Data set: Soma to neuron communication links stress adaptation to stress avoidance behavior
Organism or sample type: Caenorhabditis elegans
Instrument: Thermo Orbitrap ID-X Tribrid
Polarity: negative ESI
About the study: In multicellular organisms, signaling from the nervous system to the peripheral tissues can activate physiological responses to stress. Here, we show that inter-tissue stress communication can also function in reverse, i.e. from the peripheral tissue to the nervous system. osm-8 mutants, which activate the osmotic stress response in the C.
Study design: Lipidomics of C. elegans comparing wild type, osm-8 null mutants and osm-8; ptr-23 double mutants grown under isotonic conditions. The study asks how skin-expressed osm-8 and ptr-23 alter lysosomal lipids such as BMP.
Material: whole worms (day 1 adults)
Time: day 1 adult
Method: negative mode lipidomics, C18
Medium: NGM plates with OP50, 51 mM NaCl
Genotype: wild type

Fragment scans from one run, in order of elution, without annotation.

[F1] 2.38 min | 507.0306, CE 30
- 284.9756 | 999,
- 61.9882 | 488,
- 87.0087 | 484,
- 201.7857 | 365

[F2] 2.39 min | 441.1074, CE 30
- 425.0757 | 999,
- 59.0137 | 339,
- 357.0140 | 272,
- 379.9514 | 225,
- 224.9634 | 181

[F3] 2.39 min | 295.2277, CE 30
- 295.2279 | 999,
- 54.1148 | 106

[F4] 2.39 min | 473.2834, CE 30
- 473.2821 | 999,
- 59.0138 | 202,
- 87.0091 | 71,
- 252.2913 | 41

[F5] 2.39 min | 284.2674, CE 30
- 284.2675 | 999,
- 59.0137 | 144,
- 62.0160 | 93

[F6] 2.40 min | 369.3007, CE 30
- 369.3032 | 999,
- 59.0138 | 440,
- 50.0033 | 366,
- 232.8583 | 330,
- 358.1729 | 318,
- 68.0998 | 299

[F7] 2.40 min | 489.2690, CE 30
- 489.2639 | 999,
- 80.9650 | 585,
- 87.0089 | 421,
- 283.1114 | 400,
- 59.0138 | 360,
- 318.6851 | 253

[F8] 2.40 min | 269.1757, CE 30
- 269.1779 | 999,
- 225.2232 | 590

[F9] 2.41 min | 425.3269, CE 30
- 425.3253 | 999,
- 65.4709 | 265,
- 106.0572 | 252,
- 115.7611 | 250,
- 267.9038 | 238

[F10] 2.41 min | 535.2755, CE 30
- 59.0139 | 999,
- 66.0580 | 495,
- 61.9886 | 479,
- 389.3417 | 450,
- 144.0929 | 444

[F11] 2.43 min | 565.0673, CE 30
- 61.9882 | 999,
- 444.1458 | 577,
- 112.9858 | 531,
- 311.9388 | 496,
- 563.3385 | 462

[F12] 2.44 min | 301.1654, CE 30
- 59.0139 | 999,
- 301.1623 | 988,
- 57.0347 | 279,
- 99.0452 | 270,
- 128.8703 | 218

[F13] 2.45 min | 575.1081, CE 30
- 284.9741 | 999,
- 353.0386 | 651,
- 528.8674 | 433,
- 131.9332 | 417,
- 432.0176 | 381,
- 113.0899 | 374,
- 349.3497 | 374

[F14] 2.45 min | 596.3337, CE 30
- 596.3331 | 999,
- 375.1808 | 257,
- 81.0164 | 176,
- 160.8391 | 161,
- 461.1647 | 152,
- 128.9635 | 152

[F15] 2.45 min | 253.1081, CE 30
- 209.1548 | 999,
- 171.1040 | 302,
- 71.0188 | 231,
- 120.0551 | 185

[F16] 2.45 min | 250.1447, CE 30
- 250.1452 | 999,
- 55.4169 | 255,
- 124.9680 | 219

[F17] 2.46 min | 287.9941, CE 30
- 59.0138 | 999,
- 227.9740 | 180,
- 114.0456 | 69,
- 201.0832 | 66

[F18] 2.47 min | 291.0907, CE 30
- 291.0918 | 999,
- 59.0137 | 494,
- 268.9937 | 253,
- 137.9795 | 242

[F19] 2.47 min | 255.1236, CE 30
- 255.1230 | 999,
- 87.0086 | 803

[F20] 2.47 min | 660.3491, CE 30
- 141.0168 | 999,
- 518.6200 | 68,
- 98.9310 | 65,
- 243.0474 | 62

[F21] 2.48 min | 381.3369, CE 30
- 381.3398 | 999,
- 217.0024 | 343,
- 262.7916 | 130,
- 88.0448 | 129,
- 349.4117 | 129,
- 176.8973 | 128,
- 61.9549 | 127,
- 98.0463 | 125

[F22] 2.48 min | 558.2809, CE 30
- 279.2330 | 999,
- 476.2747 | 104,
- 280.2356 | 80,
- 463.7204 | 63,
- 84.0132 | 62,
- 135.9000 | 57

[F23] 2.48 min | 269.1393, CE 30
- 224.7529 | 999

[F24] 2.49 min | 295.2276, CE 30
- 295.2282 | 999,
- 201.8093 | 77

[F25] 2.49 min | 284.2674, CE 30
- 284.2691 | 999,
- 59.0138 | 175,
- 54.0800 | 108

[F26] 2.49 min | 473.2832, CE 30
- 473.2832 | 999,
- 59.0138 | 259,
- 415.8169 | 56,
- 54.0791 | 52,
- 145.8125 | 51

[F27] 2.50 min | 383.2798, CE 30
- 383.2768 | 999,
- 59.0139 | 958,
- 55.4114 | 730,
- 271.3409 | 707,
- 60.5045 | 693,
- 75.3075 | 690

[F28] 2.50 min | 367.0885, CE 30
- 367.0882 | 999,
- 239.7357 | 238,
- 102.0416 | 222,
- 66.0849 | 222,
- 127.9181 | 215,
- 121.0297 | 189,
- 252.2087 | 184

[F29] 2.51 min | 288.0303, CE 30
- 59.0138 | 999,
- 227.9742 | 167,
- 203.9741 | 79,
- 172.9199 | 72

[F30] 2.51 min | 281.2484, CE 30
- 281.2485 | 999,
- 281.1823 | 7,
- 281.3300 | 7,
- 281.1409 | 6

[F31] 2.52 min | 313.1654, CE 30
- 59.0139 | 999,
- 313.1661 | 416,
- 82.8989 | 236,
- 142.0038 | 211

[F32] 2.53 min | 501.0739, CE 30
- 501.0758 | 999,
- 284.9754 | 747,
- 353.0380 | 629,
- 303.2339 | 618,
- 59.0139 | 280,
- 118.9687 | 198

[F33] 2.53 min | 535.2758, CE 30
- 59.0139 | 999,
- 230.5836 | 659,
- 65.1998 | 598,
- 147.2417 | 586,
- 171.2730 | 521

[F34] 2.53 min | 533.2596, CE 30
- 152.9963 | 999,
- 61.9884 | 818,
- 56.9974 | 648,
- 288.7253 | 638,
- 301.8853 | 625

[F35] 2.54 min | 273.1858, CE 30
- 213.0777 | 999,
- 59.0139 | 989,
- 87.0089 | 639,
- 57.0346 | 451,
- 121.1020 | 314,
- 237.7565 | 298,
- 175.1497 | 295,
- 169.0880 | 270,
- 209.0405 | 267

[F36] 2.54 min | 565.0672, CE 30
- 279.2343 | 999,
- 61.9886 | 883,
- 303.1172 | 715,
- 61.6867 | 672,
- 110.3427 | 641,
- 484.6371 | 603

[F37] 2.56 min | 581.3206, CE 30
- 61.9883 | 999,
- 358.9930 | 382,
- 261.0337 | 260,
- 168.0594 | 235,
- 410.1146 | 206,
- 288.1420 | 205,
- 260.9448 | 202,
- 75.0532 | 201,
- 98.8836 | 197

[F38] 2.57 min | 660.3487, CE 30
- 141.0166 | 999,
- 240.0446 | 176,
- 421.4614 | 170,
- 82.1186 | 150

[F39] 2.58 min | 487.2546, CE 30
- 59.0137 | 999,
- 128.9021 | 621,
- 101.9105 | 553,
- 216.2418 | 543

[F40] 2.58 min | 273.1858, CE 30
- 59.0139 | 999,
- 95.5252 | 771,
- 86.1580 | 706,
- 66.2823 | 698,
- 50.5114 | 588

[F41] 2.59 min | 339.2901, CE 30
- 339.2907 | 999,
- 104.0111 | 66

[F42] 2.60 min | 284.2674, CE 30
- 284.2673 | 999,
- 59.0140 | 183,
- 267.1978 | 107

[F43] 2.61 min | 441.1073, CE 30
- 425.0770 | 999,
- 396.2993 | 516,
- 59.0139 | 349,
- 227.8028 | 332,
- 102.9216 | 265,
- 108.0728 | 262,
- 212.0538 | 257

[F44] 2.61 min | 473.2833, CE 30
- 473.2819 | 999,
- 59.0139 | 488,
- 87.0085 | 149,
- 373.9336 | 115

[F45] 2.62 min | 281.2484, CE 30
- 281.2484 | 999,
- 237.2221 | 5

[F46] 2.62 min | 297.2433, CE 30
- 297.2434 | 999,
- 215.0914 | 27

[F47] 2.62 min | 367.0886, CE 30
- 367.0871 | 999,
- 147.1379 | 501,
- 130.0220 | 474

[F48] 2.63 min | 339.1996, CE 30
- 339.2012 | 999,
- 172.6795 | 259,
- 55.2844 | 254

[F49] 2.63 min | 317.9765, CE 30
- 59.0137 | 999,
- 99.0453 | 419,
- 235.9731 | 360,
- 57.0345 | 182

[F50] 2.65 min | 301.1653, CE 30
- 301.1616 | 999,
- 59.0138 | 549,
- 81.0741 | 237,
- 87.0087 | 232,
- 97.0661 | 220,
- 63.0157 | 209

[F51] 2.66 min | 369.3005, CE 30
- 369.3049 | 999,
- 59.0139 | 241,
- 141.0138 | 190,
- 50.5352 | 180,
- 69.8491 | 171,
- 80.6173 | 165,
- 68.6653 | 164

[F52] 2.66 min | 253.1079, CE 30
- 209.1555 | 999,
- 199.0807 | 209

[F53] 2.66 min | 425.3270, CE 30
- 425.3277 | 999,
- 59.0142 | 312,
- 66.9427 | 274,
- 394.6702 | 259,
- 61.9883 | 248

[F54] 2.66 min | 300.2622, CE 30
- 300.2621 | 999,
- 59.0137 | 187,
- 258.1736 | 113,
- 139.0820 | 104

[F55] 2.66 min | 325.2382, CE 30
- 325.2387 | 999,
- 93.4545 | 277

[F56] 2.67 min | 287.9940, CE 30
- 59.0138 | 999,
- 227.9743 | 189,
- 203.9749 | 78,
- 170.1153 | 71

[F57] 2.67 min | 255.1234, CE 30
- 173.0444 | 999

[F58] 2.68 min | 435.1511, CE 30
- 435.1522 | 999,
- 59.0136 | 114,
- 61.9883 | 86,
- 135.9269 | 59,
- 57.0346 | 50

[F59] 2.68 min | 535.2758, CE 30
- 59.0139 | 999,
- 215.2054 | 732,
- 452.4579 | 682,
- 78.8917 | 678

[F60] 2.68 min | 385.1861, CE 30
- 59.0140 | 999

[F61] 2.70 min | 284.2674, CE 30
- 284.2662 | 999,
- 115.0809 | 97,
- 60.9911 | 96

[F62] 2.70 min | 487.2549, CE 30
- 177.0959 | 999,
- 59.0139 | 807,
- 71.9759 | 341,
- 112.0337 | 320,
- 96.1216 | 275

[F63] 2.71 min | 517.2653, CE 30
- 61.9885 | 999,
- 59.0138 | 815,
- 99.0454 | 584,
- 324.3289 | 523,
- 54.9440 | 487,
- 259.2028 | 405

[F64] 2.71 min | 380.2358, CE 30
- 59.0139 | 999,
- 61.9882 | 723,
- 217.0032 | 572,
- 165.2114 | 318,
- 85.0887 | 302

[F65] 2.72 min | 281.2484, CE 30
- 281.2485 | 999,
- 237.2212 | 7

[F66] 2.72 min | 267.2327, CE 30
- 267.2330 | 999,
- 175.9485 | 39

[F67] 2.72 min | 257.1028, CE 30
- 257.1043 | 999,
- 87.0088 | 375

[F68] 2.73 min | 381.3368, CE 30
- 381.3412 | 999,
- 299.2589 | 464,
- 217.0032 | 407,
- 59.0140 | 209,
- 209.1125 | 119

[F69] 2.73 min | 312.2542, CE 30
- 59.0138 | 999,
- 126.8663 | 397,
- 155.8035 | 350,
- 270.2559 | 325,
- 226.1340 | 310

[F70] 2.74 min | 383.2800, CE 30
- 383.2777 | 999,
- 348.4355 | 424,
- 93.0987 | 378,
- 134.4531 | 367,
- 74.1168 | 350,
- 291.0131 | 343

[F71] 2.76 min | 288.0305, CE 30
- 59.0138 | 999,
- 227.9742 | 114,
- 203.9738 | 108,
- 102.0601 | 68

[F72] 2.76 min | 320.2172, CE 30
- 59.0137 | 999,
- 61.9883 | 664,
- 176.6110 | 640,
- 286.3726 | 560,
- 69.3562 | 504

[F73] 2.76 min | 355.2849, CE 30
- 59.0139 | 999,
- 355.2828 | 919,
- 87.0089 | 805

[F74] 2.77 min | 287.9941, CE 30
- 59.0138 | 999,
- 227.9732 | 159,
- 185.9639 | 79

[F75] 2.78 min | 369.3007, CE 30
- 369.3047 | 999,
- 52.6119 | 225,
- 84.5078 | 223,
- 53.8190 | 212,
- 82.1707 | 210,
- 294.6644 | 210,
- 91.1004 | 206,
- 122.0916 | 203

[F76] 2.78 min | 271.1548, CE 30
- 87.0093 | 999

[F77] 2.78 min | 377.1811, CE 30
- 59.0138 | 999,
- 99.0449 | 619,
- 56.3577 | 455,
- 97.6986 | 446

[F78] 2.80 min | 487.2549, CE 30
- 177.0957 | 999,
- 59.0137 | 459,
- 63.9625 | 188,
- 173.9329 | 161,
- 473.2978 | 156

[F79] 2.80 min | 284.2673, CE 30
- 284.2675 | 999,
- 159.2514 | 81,
- 118.5618 | 76,
- 70.6691 | 69,
- 118.3840 | 68

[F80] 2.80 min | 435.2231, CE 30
- 59.0138 | 999,
- 419.1236 | 221,
- 351.0575 | 139,
- 113.9389 | 108

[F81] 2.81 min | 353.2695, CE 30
- 353.2650 | 999,
- 57.8914 | 577,
- 210.9287 | 514

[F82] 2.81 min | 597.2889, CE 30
- 578.6031 | 999,
- 576.4990 | 855,
- 588.4492 | 849,
- 396.4076 | 828

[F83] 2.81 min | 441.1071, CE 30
- 425.0779 | 999,
- 396.2989 | 683,
- 59.0140 | 388,
- 397.3033 | 276,
- 441.1125 | 233,
- 423.0988 | 224,
- 261.7881 | 202,
- 126.1223 | 193,
- 233.0582 | 183,
- 127.1180 | 182

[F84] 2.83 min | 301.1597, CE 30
- 217.0721 | 999,
- 285.1343 | 421,
- 59.0137 | 150

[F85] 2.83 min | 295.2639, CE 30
- 295.2652 | 999,
- 90.8264 | 141,
- 177.1688 | 137,
- 126.4429 | 136,
- 89.6510 | 128

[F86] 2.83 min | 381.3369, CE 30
- 381.3399 | 999,
- 59.0138 | 894,
- 299.2594 | 529,
- 217.0042 | 338,
- 342.7492 | 132,
- 61.9885 | 100

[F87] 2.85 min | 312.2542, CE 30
- 312.2584 | 999,
- 59.0138 | 892,
- 70.0298 | 422,
- 133.9167 | 397,
- 249.2215 | 380

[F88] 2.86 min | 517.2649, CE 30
- 61.9883 | 999,
- 59.0139 | 809,
- 215.0927 | 693,
- 448.2083 | 432,
- 147.9696 | 412,
- 407.4840 | 402,
- 124.1170 | 357,
- 107.8724 | 337

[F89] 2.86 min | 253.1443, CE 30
- 209.1551 | 999,
- 151.0760 | 284,
- 171.1030 | 256

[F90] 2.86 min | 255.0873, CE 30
- 255.0861 | 999,
- 87.0089 | 892

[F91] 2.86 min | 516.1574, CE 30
- 61.9882 | 999,
- 294.0729 | 244,
- 225.0079 | 167,
- 98.0763 | 163,
- 343.1205 | 158

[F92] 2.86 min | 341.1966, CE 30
- 59.0138 | 999

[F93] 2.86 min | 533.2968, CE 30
- 59.0138 | 999,
- 151.9525 | 630,
- 113.8723 | 569,
- 126.0175 | 551,
- 58.9613 | 537,
- 109.9393 | 519

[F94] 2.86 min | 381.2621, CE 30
- 59.0138 | 999,
- 217.0033 | 227,
- 299.2593 | 226

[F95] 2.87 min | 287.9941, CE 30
- 59.0138 | 999,
- 227.9735 | 140,
- 185.9623 | 72,
- 203.9747 | 71

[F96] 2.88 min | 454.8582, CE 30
- 78.9187 | 999,
- 59.0137 | 363,
- 61.9882 | 70,
- 339.0090 | 57,
- 345.3749 | 53

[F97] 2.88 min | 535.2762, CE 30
- 281.2482 | 999,
- 61.9882 | 159,
- 85.6741 | 94,
- 110.4158 | 91,
- 109.0864 | 89,
- 108.2659 | 88

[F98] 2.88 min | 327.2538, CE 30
- 327.2562 | 999,
- 59.0141 | 370,
- 309.2447 | 279,
- 88.4361 | 225,
- 94.5811 | 197,
- 196.3844 | 181,
- 202.4228 | 177,
- 112.4687 | 174,
- 181.7473 | 173,
- 103.1734 | 158

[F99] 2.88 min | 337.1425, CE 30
- 297.9330 | 999,
- 111.1236 | 767,
- 66.3758 | 731

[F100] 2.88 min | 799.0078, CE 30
- 83.7518 | 999,
- 124.5607 | 991,
- 137.9604 | 988,
- 217.6096 | 968,
- 359.0708 | 909
